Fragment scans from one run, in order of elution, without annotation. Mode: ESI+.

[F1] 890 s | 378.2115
(361.3204 100) | (99.0786 57) | (360.3460 55) | (157.1628 40) | (141.1202 34) |
(113.0915 33) | (248.2400 32) | (343.2848 19) | (318.1557 19) | (139.1322 16) |
(342.4098 16) | (171.1059 13) | (315.2931 12) | (191.2182 9) | (280.2854 9) |
(135.1759 9) | (169.1165 9) | (332.3914 9) | (369.3503 8) | (155.1868 8) |
(109.1424 8) | (159.1965 8) | (196.2043 8) | (137.1553 7) | (350.2227 7) |
(98.0502 7) | (319.3242 7) | (301.3175 6)

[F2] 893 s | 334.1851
(316.2391 100) | (317.2276 89) | (171.0894 34) | (169.0935 31) | (101.0864 30) |
(115.0798 27) | (299.1302 26) | (96.9950 26) | (149.0841 22) | (99.1370 22) |
(157.0898 21) | (167.1898 20) | (274.2202 17) | (271.0317 16) | (109.1204 15) |
(215.2550 15) | (123.1294 14) | (141.1408 13) | (155.1590 13) | (306.2825 12) |
(243.1519 12) | (113.0718 11) | (288.2355 9) | (111.1352 9) | (257.1978 9) |
(204.0437 8) | (297.9912 7) | (247.2480 7)

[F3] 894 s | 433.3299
(275.0636 100) | (289.1753 93) | (141.1239 79) | (127.1542 72) | (415.3203 42) |
(416.2834 41) | (293.1373 20) | (99.1089 19) | (307.3043 16) | (149.0835 16) |
(375.3682 7) | (373.2516 6) | (397.3430 5) | (323.0928 5) | (387.3219 5) |
(398.2345 5) | (389.2749 4) | (320.9502 4) | (319.2325 4) | (345.2512 4) |
(303.1115 4) | (424.8644 3) | (333.1763 3)

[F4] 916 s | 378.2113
(360.2090 100) | (361.1419 74) | (98.9940 63) | (123.0570 43) | (113.0495 38) |
(97.0557 34) | (115.0766 34) | (111.0577 34) | (141.1680 27) | (248.2024 27) |
(157.0545 25) | (101.0783 23) | (318.1177 20) | (359.3193 14) | (137.1020 13) |
(155.1357 13) | (159.0511 12) | (171.0753 12) | (343.1851 11) | (191.1021 11) |
(319.2817 11) | (320.1956 10) | (85.0895 10) | (143.1503 10) | (142.1269 9) |
(304.2373 8) | (290.0375 8) | (195.1007 7)

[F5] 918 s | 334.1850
(317.2560 100) | (316.1970 83) | (113.0886 29) | (169.1046 28) | (157.1962 28) |
(171.1586 27) | (101.0418 27) | (299.1987 22) | (167.0267 21) | (99.1165 20) |
(115.1415 18) | (109.1408 17) | (274.1595 15) | (215.1845 15) | (141.0822 15) |
(292.3238 12) | (139.1591 11) | (149.1234 10) | (111.0975 10) | (155.1049 10) |
(183.1559 9) | (276.0974 8) | (137.1711 8) | (187.2184 7) | (201.1544 7) |
(256.3001 7) | (259.2553 7) | (260.2294 7)

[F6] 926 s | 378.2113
(360.3138 100) | (361.2450 54) | (157.1185 47) | (99.1233 45) | (141.0871 37) |
(115.0210 35) | (248.2433 31) | (318.1315 27) | (113.0366 26) | (111.1167 25) |
(97.1038 24) | (123.1061 22) | (343.2056 18) | (369.8985 18) | (137.0854 15) |
(231.1834 11) | (332.2427 11) | (278.2294 10) | (121.0883 9) | (127.0837 8) |
(315.2335 8) | (195.1736 8) | (320.1167 8) | (290.2647 8) | (203.1729 8) |
(342.2822 7) | (155.1591 7) | (125.1277 7)

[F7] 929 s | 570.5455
(272.3305 100) | (225.2334 46) | (553.4362 41) | (254.3221 17) | (328.3516 17) |
(135.1092 9) | (552.4285 6) | (137.1467 6) | (149.1000 6) | (123.0976 5)

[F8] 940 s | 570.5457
(272.3107 100) | (225.2238 40) | (553.4769 32) | (254.2688 18) | (328.3269 16) |
(552.5906 8) | (271.2890 8) | (135.1786 8)

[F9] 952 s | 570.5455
(225.2466 100) | (514.3325 70) | (328.3759 38) | (496.5856 26) | (553.5007 16) |
(135.1272 14) | (513.2408 12) | (149.1110 11)

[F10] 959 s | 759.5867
(741.6713 100) | (629.4033 73) | (281.0599 61) | (699.6127 55) | (504.2031 50) |
(701.5279 37) | (503.1651 36) | (700.5569 35) | (742.6268 31) | (671.4843 29) |
(282.0282 25) | (574.5184 23) | (685.4687 23) | (383.2514 22) | (505.1859 22) |
(430.1957 20) | (429.1633 20) | (299.1413 18) | (647.6020 17) | (715.5006 17) |
(569.4336 17) | (571.4628 17) | (457.3430 17) | (573.5786 17) | (723.7736 16) |
(627.4255 16) | (327.2125 16) | (613.6164 15)

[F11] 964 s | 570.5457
(272.3271 100) | (225.2017 48) | (254.3041 20) | (328.3482 15) | (496.4955 14) |
(135.0997 9) | (553.4491 8) | (137.1016 5) | (149.0628 5)

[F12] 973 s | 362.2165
(362.2213 100) | (345.1806 88) | (344.3788 39) | (99.0136 19) | (113.1136 18) |
(157.1629 12) | (97.0302 11) | (101.0882 11) | (327.1783 10) | (302.2073 10) |
(123.0459 8) | (111.0877 7) | (115.1065 7) | (141.1001 6) | (132.1025 5) |
(181.2133 5) | (232.2387 5) | (95.1157 5) | (343.3678 5) | (271.1818 4) |
(133.1004 4) | (285.2415 4) | (215.0771 4) | (299.1134 4) | (317.3205 4) |
(303.2077 4) | (243.1722 3) | (125.1061 3)

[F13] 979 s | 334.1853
(317.1230 100) | (316.2042 76) | (215.1783 31) | (115.0453 30) | (169.1544 26) |
(101.1277 23) | (113.0942 20) | (149.1151 18) | (109.0596 17) | (157.0667 16) |
(299.1678 16) | (167.1006 16) | (141.0878 14) | (171.1767 14) | (111.1325 12) |
(274.2899 11) | (204.1417 9) | (131.0502 9) | (276.2690 9) | (292.1808 9) |
(288.1909 8) | (123.1270 8) | (155.1619 8) | (127.1014 7) | (183.1841 7) |
(243.1469 7) | (257.3101 6) | (137.1562 5)

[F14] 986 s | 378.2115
(360.2546 100) | (361.1450 75) | (99.0593 49) | (115.0115 44) | (248.1154 40) |
(157.1264 32) | (97.0707 29) | (123.0754 26) | (141.0792 24) | (101.1165 21) |
(111.1099 20) | (113.1498 19) | (342.3444 18) | (290.2395 17) | (171.1484 16) |
(343.2276 16) | (318.3009 14) | (95.1094 13) | (137.0885 11) | (109.0703 10) |
(139.1403 10) | (359.2296 9) | (131.0972 9) | (231.0516 9) | (319.2755 9) |
(85.1218 8) | (332.1781 8) | (320.2636 8)

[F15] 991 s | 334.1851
(317.1453 100) | (316.2446 95) | (101.0626 51) | (97.0368 47) | (171.1366 36) |
(169.1040 31) | (109.0809 30) | (215.2007 25) | (113.0931 25) | (115.0871 23) |
(299.1702 23) | (149.0131 23) | (157.1203 23) | (99.1067 17) | (204.1822 16) |
(274.2304 16) | (306.2143 12) | (131.0750 12) | (123.1662 11) | (276.3104 11) |
(125.0973 11) | (298.3259 10) | (290.2064 8) | (124.1653 8) | (243.0815 8) |
(139.1540 8) | (257.0978 8) | (154.9267 8)

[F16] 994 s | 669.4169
(611.3311 100) | (539.2825 43) | (651.4984 39) | (609.3007 37) | (283.2788 25) |
(311.2362 24) | (652.4655 23) | (425.2444 20) | (353.2350 17) | (593.4061 15) |
(581.4343 15) | (595.4053 14) | (339.2889 13) | (365.2062 13) | (312.2965 13) |
(237.1114 12) | (367.2405 12) | (253.0873 12) | (295.1537 11) | (569.3487 11) |
(323.1432 11) | (625.3622 11) | (309.1530 10) | (381.2540 10) | (407.2495 10) |
(481.3403 10) | (297.2545 9) | (423.3198 8)

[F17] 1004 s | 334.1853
(317.2211 100) | (316.2702 83) | (115.1155 36) | (171.1559 33) | (113.0980 30) |
(97.0837 29) | (101.1300 24) | (167.1397 23) | (169.1927 22) | (123.1332 19) |
(157.1143 18) | (299.1781 16) | (215.1617 16) | (149.1151 16) | (111.0579 15) |
(274.3083 15) | (141.1254 12) | (199.1728 10) | (181.1089 9) | (139.1107 8) |
(257.2325 8) | (225.1905 8) | (125.0691 7) | (204.2193 7) | (306.2624 7) |
(241.2859 7) | (246.1756 7) | (187.1669 7)

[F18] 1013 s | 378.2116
(361.3162 100) | (360.3372 97) | (115.1065 59) | (99.0554 58) | (248.1099 46) |
(157.1213 42) | (97.0854 35) | (343.2291 34) | (141.0932 29) | (113.1015 26) |
(318.2751 24) | (111.0731 17) | (311.1486 15) | (231.2173 14) | (171.1674 14) |
(290.2918 12) | (142.1792 12) | (301.2400 11) | (109.1198 10) | (342.2693 9) |
(127.0206 9) | (155.1446 9) | (350.3029 9) | (153.1505 8) | (321.2214 7) |
(203.2059 7) | (363.1505 7) | (139.0454 7)

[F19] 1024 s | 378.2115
(360.2900 100) | (361.1241 86) | (99.0475 60) | (114.9384 55) | (97.0739 44) |
(318.2585 38) | (157.1010 36) | (113.1410 34) | (248.1434 34) | (123.0547 26) |
(141.1349 23) | (95.0591 20) | (142.0944 19) | (101.0846 18) | (195.2073 17) |
(343.2884 16) | (111.1037 16) | (231.1613 15) | (159.0923 14) | (131.0533 14) |
(109.1506 11) | (290.3008 10) | (295.0806 10) | (319.3079 9) | (171.1482 9) |
(320.2332 9) | (154.9190 8) | (179.0844 8)

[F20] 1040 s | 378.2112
(360.2792 100) | (361.2275 64) | (99.1203 60) | (97.0675 53) | (115.0697 51) |
(248.1501 42) | (113.0658 36) | (157.0310 35) | (111.1347 31) | (343.1837 28) |
(318.3587 25) | (359.4156 23) | (141.1157 19) | (125.1627 13) | (191.2038 12) |
(137.1429 11) | (327.2423 11) | (195.1526 11) | (171.0551 10) | (342.2849 10) |
(334.3998 10) | (155.1087 9) | (121.1456 9) | (320.2757 9) | (131.0768 8) |
(139.0859 8) | (196.1402 8) | (224.1999 8)

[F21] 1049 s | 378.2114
(360.1954 100) | (361.2935 71) | (248.1496 36) | (115.0669 30) | (101.0670 29) |
(157.1037 29) | (111.1190 28) | (113.0993 25) | (123.0762 25) | (318.1873 22) |
(315.1024 15) | (343.1568 15) | (289.1958 11) | (155.1386 10) | (153.1199 10) |
(342.3423 10) | (320.2333 10) | (109.0862 9) | (142.0709 9) | (139.1653 9) |
(319.2436 8) | (368.6533 8) | (290.3284 8) | (191.1996 8) | (195.1311 8) |
(231.1927 7) | (285.1555 6) | (327.2519 6)

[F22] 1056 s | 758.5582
(184.0598 100) | (185.0292 24) | (758.5686 9) | (186.0044 8)

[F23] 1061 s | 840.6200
(782.5940 100) | (502.2574 21) | (781.5291 18) | (822.6976 17) | (805.6852 8) |
(780.6120 8) | (657.5992 8) | (710.2310 6) | (804.7983 6) | (808.5278 6) |
(823.6003 5) | (337.2062 5) | (655.5526 4) | (656.8445 3)

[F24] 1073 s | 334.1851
(317.2077 100) | (316.2153 83) | (171.1549 31) | (169.0588 31) | (299.2165 31) |
(167.0561 26) | (113.1495 22) | (215.1562 22) | (274.3189 22) | (157.0781 20) |
(115.1396 17) | (99.1317 14) | (131.1142 13) | (149.0679 13) | (203.1117 12) |
(111.1441 11) | (141.1035 11) | (306.3383 11) | (276.1769 11) | (292.2189 9) |
(204.1190 8) | (247.1507 8) | (271.2137 8) | (139.1413 7) | (293.8257 6) |
(165.0425 5) | (298.2009 5) | (241.1138 5)

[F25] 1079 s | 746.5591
(184.0248 100) | (185.0556 23) | (186.0676 6) | (622.5717 5)

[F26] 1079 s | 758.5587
(184.0730 100) | (185.0766 26) | (186.0774 10)

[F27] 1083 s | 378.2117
(360.2767 100) | (361.1353 68) | (115.0930 47) | (97.1201 45) | (99.0219 44) |
(157.0063 40) | (113.1428 32) | (141.1624 31) | (318.2091 30) | (123.0880 29) |
(343.0119 29) | (111.0536 29) | (248.0874 28) | (101.1368 24) | (359.4339 17) |
(95.1122 16) | (85.0480 13) | (155.1142 12) | (142.0923 12) | (319.2572 11) |
(231.1668 10) | (195.1858 10) | (159.1290 9) | (301.0805 9) | (171.1087 9) |
(294.9751 8) | (137.1357 8) | (300.1455 8)

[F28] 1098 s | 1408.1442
(704.6149 100) | (703.7408 86) | (887.7026 78) | (886.7695 57) | (705.5408 22) |
(888.6365 20) | (718.6644 4) | (717.6454 4) | (686.6304 3)

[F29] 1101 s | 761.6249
(743.6452 100) | (744.6752 42) | (702.5947 32) | (184.0653 28) | (523.3519 23) |
(703.6006 21) | (578.5812 20) | (725.6753 17) | (732.7166 13) | (502.1331 11) |
(505.3546 11) | (573.5648 10) | (620.7418 10) | (503.3826 10) | (522.1196 9) |
(718.3024 9) | (629.6454 9) | (621.7869 9) | (603.2911 9) | (283.0026 8) |
(631.4908 8) | (300.0393 8) | (638.7111 8) | (506.4594 8) | (673.6497 8) |
(441.8975 8) | (726.7267 8) | (632.7929 8)

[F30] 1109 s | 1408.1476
(704.6536 100) | (703.6475 89) | (887.7555 86) | (886.7172 58) | (705.6682 33) |
(888.7384 32) | (718.7216 5) | (717.7074 3)

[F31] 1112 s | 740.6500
(184.0777 100) | (710.8142 45) | (185.0267 22) | (722.6957 11) | (186.0417 6) |
(721.7016 6)

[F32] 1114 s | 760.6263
(577.5620 100) | (701.5547 38) | (146.9817 12) | (537.5695 3)

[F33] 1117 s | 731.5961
(184.0730 100) | (185.0767 25) | (186.0776 10)

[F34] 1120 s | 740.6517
(184.0791 100) | (185.0621 25) | (722.7326 16) | (599.5432 11) | (186.0422 9) |
(710.9980 5) | (711.7380 4) | (723.6173 3)

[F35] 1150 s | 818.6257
(184.1118 100) | (760.6933 71) | (759.5709 54) | (780.5984 32) | (781.7656 9) |
(800.6221 9) | (503.5455 7) | (801.5251 7) | (502.3277 7) | (676.9387 7) |
(790.9598 6) | (788.4750 5) | (635.5628 4) | (758.6821 4) | (677.7738 4) |
(600.0237 3)

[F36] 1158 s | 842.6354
(783.5423 100) | (784.7241 56) | (659.5568 12)

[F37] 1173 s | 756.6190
(184.0731 100) | (185.0767 34) | (186.0775 24)

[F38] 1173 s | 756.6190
(184.0276 100) | (185.0638 34) | (186.0585 24)

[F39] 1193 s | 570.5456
(272.3312 100) | (225.1995 47) | (553.4387 27) | (254.3031 20) | (496.5428 18) |
(328.3602 18) | (135.1248 9) | (552.3824 7)

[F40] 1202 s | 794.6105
(735.5151 100) | (184.0522 59) | (611.4997 16) | (734.8433 9)

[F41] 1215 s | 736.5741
(184.0731 100) | (185.0767 25) | (186.0774 10) | (124.9997 4)

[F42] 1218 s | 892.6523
(834.6584 100) | (761.6452 48) | (874.7421 17) | (833.5236 9) | (756.6236 7) |
(760.6293 5) | (550.4716 4) | (832.5865 4) | (490.3381 3)

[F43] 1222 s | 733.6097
(184.0730 100) | (185.0767 24) | (186.0773 11)

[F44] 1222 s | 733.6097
(184.0425 100) | (185.0488 34) | (715.6331 18) | (186.0414 10)

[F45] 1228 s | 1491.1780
(943.6544 100) | (760.6282 73) | (731.6095 50) | (774.6194 9) | (745.5923 3)

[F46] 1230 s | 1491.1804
(944.6832 100) | (761.6459 68) | (945.6847 59) | (732.6371 46) | (943.7274 41) |
(760.6606 37) | (731.6146 30) | (762.6263 25) | (733.6068 25) | (775.7454 6) |
(776.6803 4) | (746.7041 4) | (774.6797 4) | (943.0229 3)

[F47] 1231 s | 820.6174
(184.1015 100) | (782.6881 35) | (761.6615 18) | (762.7272 9) | (783.7326 6)

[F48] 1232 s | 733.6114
(184.0730 100) | (185.0768 24) | (186.0773 11)

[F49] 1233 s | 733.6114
(184.0188 100) | (185.0231 30) | (715.6380 20) | (186.0254 12) | (733.6078 8) |
(609.5819 3)

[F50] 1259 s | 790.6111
(184.0731 100) | (186.0775 40) | (185.0768 39) | (187.0807 8) | (124.9996 3)

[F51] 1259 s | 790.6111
(184.0594 100) | (185.0509 44) | (186.0620 44) | (187.0890 9) | (790.6117 4)

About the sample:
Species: Homo sapiens
MS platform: LTQ Velos ETD
Study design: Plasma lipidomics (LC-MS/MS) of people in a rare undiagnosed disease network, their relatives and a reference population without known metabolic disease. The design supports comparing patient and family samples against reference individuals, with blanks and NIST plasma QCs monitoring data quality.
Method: LC-MS/MS lipidomics positive mode
Clinical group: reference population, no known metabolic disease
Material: blood plasma
Title: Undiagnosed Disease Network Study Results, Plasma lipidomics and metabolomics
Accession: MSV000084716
